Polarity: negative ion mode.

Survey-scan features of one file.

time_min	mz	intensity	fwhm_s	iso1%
14.71	170.832	3.5e1	26	-
14.71	144.924	3.4e1	7	-
14.71	681.287	2.1e1	6	-
14.71	397.211	7.8e0	4	-
14.71	123.901	1.1e1	7	-
14.71	183.009	7.1e0	8	-
14.72	125.927	3.1e1	7	-
14.73	409.243	2.3e1	3	-
14.74	683.447	2.9e1	3	-
14.74	172.827	2.0e1	4	-
14.74	114.932	2.0e1	8	-
14.74	168.829	1.8e1	4	-
14.74	162.837	1.3e1	5	-
14.74	160.840	1.1e1	10	-
14.75	174.833	1.4e1	3	-
14.76	159.868	9.1e0	3	-
14.76	118.908	1.2e1	7	-
14.77	102.933	2.1e1	8	-
14.77	685.456	1.0e1	3	-
14.77	120.892	7.1e0	4	-
14.78	745.531	8.1e0	3	-
14.79	180.862	1.1e1	4	-
14.79	190.856	1.1e1	2	-
14.81	655.399	8.1e0	3	-
14.81	142.935	8.1e0	4	-
14.82	201.853	1.1e1	4	-
14.82	137.006	1.5e1	6	-
14.82	176.849	1.0e1	6	-
14.85	293.178	2.8e1	5	-
14.87	790.439	7.1e0	5	-
14.87	235.816	4.1e0	3	-
14.87	168.834	2.1e1	10	-
14.87	713.167	2.0e1	4	53
14.87	494.094	7.1e0	2	-
14.88	709.470	1.6e1	5	-
14.89	200.852	3.5e1	7	-
14.89	145.921	7.1e0	3	-
14.89	494.094	7.1e0	2	-
14.92	199.847	4.3e1	8	-
14.92	123.902	1.2e1	9	-
